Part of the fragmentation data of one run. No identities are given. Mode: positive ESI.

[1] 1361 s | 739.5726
164.0924	5
236.2630	7
400.3200	9
483.4636	5
558.6445	50
559.6594	30
560.6593	8
561.6539	7
576.6829	16
577.6313	14
615.7415	5
695.5926	100
696.5983	78

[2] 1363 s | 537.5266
113.1340	5
123.1237	5
127.0600	8
141.1402	8
155.1900	10
169.0462	10
183.1886	5
225.2866	19
239.2557	8
263.3108	19
281.2691	100
282.2742	10
297.2729	17
299.2972	17
467.3959	5
504.2261	5
519.4404	7
520.1835	7

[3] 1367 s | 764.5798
95.0859	3
109.1016	3
120.9667	15
121.1017	3
135.1176	2
145.9984	4
164.0091	20
184.0742	12
250.2541	11
262.2542	100
264.2697	5
279.2694	6
280.2647	11
481.2700	5
586.5950	4
601.5583	5
623.5403	8
721.5178	17

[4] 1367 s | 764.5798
163.9732	2
184.0729	4
262.2812	46
340.3917	2
386.2617	5
499.3189	2
572.6437	2
584.5656	63
586.6506	11
601.5856	3
602.6349	22
623.7025	8
639.6973	7
640.6736	3
641.6495	5
721.5527	100

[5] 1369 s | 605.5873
299.2406	78
300.2372	3
341.3265	11
346.3639	71
569.8074	9
570.6292	100
587.9499	9
588.5957	74

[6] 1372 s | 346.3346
81.1062	12
83.0655	8
95.0663	13
96.0436	7
97.0890	11
98.0861	8
99.1079	7
109.0525	9
111.0764	8
121.1260	18
135.0666	25
136.0482	6
149.0895	12
172.1802	11
253.2880	13
254.3060	61
271.2859	16
272.2662	100

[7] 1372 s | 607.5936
95.0855	4
103.9445	3
129.9768	4
158.8106	3
179.0890	4
184.0708	4
199.8261	4
222.2567	3
297.1996	4
359.7487	4
439.2050	10
443.4062	4
460.9700	6
495.2682	100
536.6575	4
537.3152	12
551.3311	54
571.1007	4

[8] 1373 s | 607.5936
299.3022	24
300.2897	37
341.4078	5
343.3574	3
346.3708	12
347.3958	32
495.4313	15
537.5125	4
551.3008	97
551.9760	4
570.7281	4
571.7654	11
572.6302	100
590.5052	93
591.1525	5

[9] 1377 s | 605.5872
264.3083	6
265.3186	9
282.3516	5
299.2764	100
300.3406	2
346.3391	70
569.6661	6
570.6266	90
575.6686	3
586.8713	6
587.7920	18
588.6138	91
589.3546	3

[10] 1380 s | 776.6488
184.0604	100
185.0424	20
186.0277	6
414.3058	7
483.3615	4
635.5683	13
653.6219	7
733.5236	95

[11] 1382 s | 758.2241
91.0579	8
149.0456	41
167.0562	29
184.0742	48
221.0854	27
225.0441	32
239.0960	30
281.0521	33
285.0109	15
299.0631	100
341.0186	17
344.9780	16
355.0717	36
359.0301	73
415.0386	46
429.0913	16
475.0022	5
503.1100	4

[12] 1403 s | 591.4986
169.0549	1
252.2346	1
265.3152	1
279.2607	4
285.3438	1
309.2763	1
313.2549	12
323.3419	1
335.2658	34
363.4190	1
531.6258	1
563.8091	1
572.4845	1
573.6027	2
574.4935	11
591.5049	100

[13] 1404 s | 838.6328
146.9826	100
184.0743	2
495.2857	2
633.5850	38
652.6036	6
653.6072	20
654.6105	67
655.5594	48
777.6004	3
778.6033	26
779.5602	18
838.6352	7

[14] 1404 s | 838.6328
655.6290	12
777.6566	9
778.8934	100
779.8635	88

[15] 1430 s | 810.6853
120.9667	20
133.0863	9
146.9825	100
164.0092	32
184.0742	49
207.9994	12
262.2537	32
264.2682	7
291.2315	8
418.3416	8
605.5442	29
626.5897	25
627.5275	24
627.5880	46
647.6017	22
669.5820	29
750.5762	9
751.5777	60

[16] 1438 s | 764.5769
146.9824	37
184.0742	3
600.6099	4
618.6202	2
640.6031	100

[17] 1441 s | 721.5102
108.0995	5
111.1470	5
163.1009	5
184.0742	100
185.0775	20
319.7194	5
383.8464	6
401.1157	6
489.5544	6
539.5431	6
541.0873	5
563.4236	6
599.0476	5
601.5198	6
615.4255	6
621.3600	5
675.9572	5
701.1921	6

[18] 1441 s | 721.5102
184.0753	100
410.3900	23
411.4297	40
435.4824	6
437.2116	7
465.5441	7
580.5530	9
597.5192	12
622.8423	9
623.5356	45
639.1125	9
639.7619	10
661.6561	10
689.6400	9
693.5118	6
702.6197	23
703.8828	28
712.2629	6

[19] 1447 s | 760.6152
184.0351	27
364.2784	19
365.2607	24
366.3060	14
367.3500	19
368.3470	38
369.3430	21
392.3376	68
393.3090	100
394.3142	52
395.3702	7
396.3884	12
397.3724	8
421.3524	9
619.6121	12
741.6727	9
742.6275	49
760.6202	14

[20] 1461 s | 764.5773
184.1752	14
495.3029	60
496.4142	25
620.6300	27
621.7030	19
622.8171	13
623.7073	55
640.6780	100
643.7252	59
644.6226	45
663.4891	24
665.6532	86
666.6119	100
704.7405	14
706.7144	20
721.6409	14
745.5998	53
746.5711	76

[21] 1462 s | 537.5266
99.0822	16
113.0613	13
123.1078	10
127.1588	18
137.1652	6
155.1530	27
165.1363	5
169.1847	19
183.1335	8
221.2596	6
225.2262	38
239.1444	25
257.2439	11
263.3051	39
281.2073	100
297.3453	39
299.3417	5
519.9004	6

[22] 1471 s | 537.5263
113.1401	8
137.1470	3
155.1364	14
169.1046	12
211.2246	2
239.1677	18
253.2385	3
263.2722	27
281.2733	100
291.3319	2
297.3668	32
504.1850	3
518.9029	3
519.5849	8
520.3323	5

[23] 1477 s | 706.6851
184.2021	9
356.6549	3
450.4706	2
453.1469	4
454.3633	8
579.4405	30
580.5048	100
617.7588	2
629.5943	2
630.6768	14
646.5707	4
648.7296	17
652.8777	3
661.4272	4
662.7737	3
675.7528	9
688.7238	9
689.5463	8

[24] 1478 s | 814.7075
138.9808	3
175.8448	3
184.0742	100
185.0781	8
195.1133	3
198.8280	3
264.2702	21
265.2737	22
266.2772	8
283.2852	3
302.7610	3
324.1698	3
360.8206	3
459.2890	4
548.2400	3
570.6823	4
612.0646	3
724.3384	3

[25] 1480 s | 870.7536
184.0444	21
632.6122	19
650.5146	7
794.6292	100
811.0936	4
812.5048	34

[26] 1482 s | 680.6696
169.0466	6
296.2500	9
341.3826	9
384.1053	4
390.2350	4
429.5076	4
455.4255	10
564.6047	4
567.6920	7
575.6745	4
583.7044	7
604.5802	56
620.6614	4
622.6651	30
623.7359	11
662.4681	64
663.4784	100
664.1887	11

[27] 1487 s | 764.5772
102.1283	100
115.1188	6
123.9630	5
130.9706	6
184.0745	22
243.8798	6
324.0643	6
406.7867	6
418.8759	6
465.7066	6
577.8493	6
591.3187	7
608.2496	6
622.9349	6
627.5106	6
633.6683	6
746.5463	37
762.5176	6

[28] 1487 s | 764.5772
183.9913	18
341.2960	6
425.4963	15
623.6367	12
640.8113	18
663.3571	16
674.6829	8
679.5359	6
703.4132	7
704.7139	8
705.3887	8
721.6437	13
729.7632	7
732.9184	8
745.5586	62
746.5609	100
747.4670	12
748.4676	11

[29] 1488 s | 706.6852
112.0380	3
127.0687	3
157.1425	3
184.0744	100
190.8432	3
295.1904	3
356.3600	5
368.3729	3
454.2291	7
474.4679	3
496.8493	3
579.3721	4
580.3711	10
587.8038	3
600.1713	3
658.0135	3
693.6165	3

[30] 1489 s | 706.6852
184.0493	51
357.4139	10
417.4958	5
453.4633	10
454.3478	16
468.4636	6
565.6619	12
579.4440	36
580.4842	100
624.8214	8
630.7094	6
646.6512	6
648.5765	7
649.6389	5
675.7716	32
688.6828	37
697.3570	5
706.6875	51

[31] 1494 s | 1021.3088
839.1064	3
839.8656	23
963.7147	100

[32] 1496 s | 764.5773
184.0518	9
394.3708	5
395.4198	6
450.8086	5
552.3958	5
579.8488	5
623.0476	6
623.7456	23
640.8074	10
662.5168	5
663.4904	13
674.7468	9
705.5594	8
706.6339	9
745.6111	52
746.6928	100
747.7549	10
748.6987	12

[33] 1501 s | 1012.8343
428.3246	16
430.3922	20
684.6659	21
730.5988	37
826.7524	20
829.9481	16
830.7244	37
840.9247	22
930.7491	62
944.7032	32
951.1587	16
952.7534	26
953.8987	80
954.9114	39
960.2223	16
977.0317	19
994.2045	27
995.0572	100

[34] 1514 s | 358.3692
106.1201	9
149.0995	7
191.2373	6
228.1933	5
241.2825	2
263.2677	4
269.2777	4
294.1671	4
300.2400	2
340.4137	100
341.3064	26

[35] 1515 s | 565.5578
113.1346	16
123.1215	9
127.0513	21
141.0633	25
155.0986	27
169.0994	35
183.1748	34
197.1201	19
211.2090	9
239.1904	28
253.1023	47
257.2505	12
281.2543	34
291.3203	53
297.2634	57
309.2090	100
310.1140	9
547.5927	9

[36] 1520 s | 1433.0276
547.4485	27
561.7153	30
576.5918	20
611.0138	36
611.7792	68
810.8140	24
832.8860	22
844.4489	24
847.5974	20
849.7136	23
854.0353	49
857.5413	77
858.6099	69
871.5804	100
885.5392	20
886.5463	47
1375.0526	21
1414.3978	28

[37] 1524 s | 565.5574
125.0068	5
127.0986	9
139.1762	5
141.1398	16
155.1837	17
197.1991	10
211.1925	5
239.2606	13
253.3029	28
257.2512	8
281.3326	51
291.3651	23
297.3220	32
298.3316	6
299.3442	17
309.3112	100
547.6423	15
548.4518	11

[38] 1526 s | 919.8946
268.3013	11
338.3071	18
351.3388	2
369.3494	100
370.3525	9
605.6013	73
606.6042	13
919.8939	5

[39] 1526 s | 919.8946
338.4136	5
369.4475	70
370.0745	53
587.6820	2
605.7184	100
606.4562	43
901.8681	27
902.8857	4

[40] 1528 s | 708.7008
177.0594	6
219.2467	7
323.7803	6
358.4333	6
444.2791	10
453.5343	6
568.7129	5
610.7318	15
631.7439	10
632.8099	100
634.4247	4
648.6687	21
650.6705	98
655.1293	6
663.0405	8
675.7826	13
690.6254	6
691.6771	18

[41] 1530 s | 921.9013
102.0554	3
268.3015	11
269.3047	9
270.3076	2
338.3074	16
339.3106	19
340.3136	6
369.3496	81
370.3528	100
371.3556	33
605.6013	20
606.6047	73
607.6079	78
921.9030	14

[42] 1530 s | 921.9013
268.3187	6
269.3333	6
369.4106	49
370.3955	58
371.4045	19
605.7130	28
606.7090	100
607.6741	99
903.2466	3
903.9644	17

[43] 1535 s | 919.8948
268.3012	9
338.3069	16
369.3491	100
605.6008	81
919.8949	8

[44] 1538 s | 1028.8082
399.2426	5
400.3480	6
504.3304	30
683.7753	9
684.8755	5
690.5358	5
746.6845	26
764.5699	100
792.6818	6
844.7703	12
845.8830	19
886.8904	5
946.7784	10
967.9100	15
968.8873	35
969.9164	20
998.9067	11
1011.0038	16

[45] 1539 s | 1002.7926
451.4374	7
605.7979	19
606.6914	5
656.7396	4
657.5988	4
766.7057	5
870.6392	6
911.7850	6
912.8677	7
920.7432	6
934.4834	4
942.7571	5
970.1385	4
971.4882	6
983.8553	45
984.8197	56
985.7456	6
1002.7985	100

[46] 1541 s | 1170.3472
587.5381	24
608.2624	29
610.6034	49
618.8502	61
836.7646	29
889.0764	31
1044.4309	26
1050.9290	100
1052.0756	46
1052.8606	46
1086.8875	24
1092.2362	36
1103.8794	28
1110.9098	54
1112.5436	42
1113.1498	44
1137.0298	29
1153.0088	67

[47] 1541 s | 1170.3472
250.2345	15
568.5555	14
854.8778	12
908.7736	15
916.7170	20
954.5238	12
967.8554	15
1009.9452	15
1025.8264	26
1050.9681	24
1082.9401	21
1101.8276	16
1110.3563	47
1134.1639	16
1151.0614	17
1151.9031	34
1152.8976	100
1153.8483	18

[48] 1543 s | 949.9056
338.3834	2
399.7258	100
605.6996	70
606.3607	45
931.9748	2

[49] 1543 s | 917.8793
268.3014	5
338.3071	9
367.3336	100
605.6012	43
618.5958	2
917.8800	37

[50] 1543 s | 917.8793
605.9378	100
618.6463	2
899.9101	15

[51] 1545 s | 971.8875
634.8618	3
841.0539	4
896.0741	4
940.1111	100
941.0979	38
954.1635	4
955.2084	3

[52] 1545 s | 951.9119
132.0663	4
268.3014	7
269.3048	6
338.3074	15
339.3107	16
340.3144	5
399.3602	77
400.3634	100
401.3662	37
605.6019	21
606.6045	66
607.6077	72
951.9179	10

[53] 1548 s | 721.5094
109.0184	7
114.0500	7
118.8959	7
132.1007	7
184.0742	100
185.0788	19
228.1980	6
313.1357	7
322.7900	7
323.2223	6
324.7567	7
339.0400	7
340.8590	6
397.2740	8
502.8664	10
544.7234	7
606.6033	8
619.1877	10

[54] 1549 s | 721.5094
184.0755	75
338.4172	14
366.3686	29
397.3541	80
437.4303	13
465.5034	17
491.5986	18
562.5428	13
581.5316	18
597.6529	17
623.5813	17
639.3901	23
663.5535	53
674.5986	14
677.2211	17
685.7590	13
702.7344	40
703.7826	100

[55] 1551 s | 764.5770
184.1055	9
186.0629	4
497.4781	36
551.5529	5
565.7852	4
587.0668	4
622.9579	4
623.6655	10
640.6626	4
663.5983	5
705.5112	11
706.3843	5
721.4710	6
745.6423	49
746.5933	100
747.6359	9
748.5139	4
764.5742	66

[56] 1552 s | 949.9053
132.0660	2
146.9824	5
268.3011	8
338.3068	18
399.3597	100
605.6006	71
766.6794	3
949.9073	3

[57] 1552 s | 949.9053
605.8466	100
766.7601	2
890.6761	11

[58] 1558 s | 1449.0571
549.6068	20
599.4092	25
828.6415	16
845.4009	24
850.5629	26
853.5243	39
854.5804	67
855.5485	32
856.5616	33
871.6343	51
872.4155	77
873.4995	60
874.4698	100
876.5044	26
882.6323	17
899.4786	24
900.6208	16
1390.9543	17

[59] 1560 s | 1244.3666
690.8521	9
708.5107	20
804.4394	17
837.7844	23
880.8287	15
896.8111	25
923.8213	25
963.7058	13
1024.8445	10
1036.9895	10
1096.0715	11
1163.0115	16
1184.9242	21
1186.7345	15
1209.4563	12
1214.5508	11
1227.0488	100
1228.0640	41

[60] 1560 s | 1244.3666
621.2310	18
864.5757	15
896.9828	39
904.0054	15
905.5508	16
906.6791	16
923.8586	41
924.8011	14
925.9144	14
960.8513	18
1058.5649	19
1152.4739	23
1158.9830	22
1176.8281	16
1186.1005	17
1225.1063	27
1226.1627	100
1227.1874	43

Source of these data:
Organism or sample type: Homo sapiens
Acquired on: LTQ Orbitrap Velos
This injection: time: 48 h; material: cells; treatment: viral protein NSP6 plasmid; strain: HEK293T
Dataset: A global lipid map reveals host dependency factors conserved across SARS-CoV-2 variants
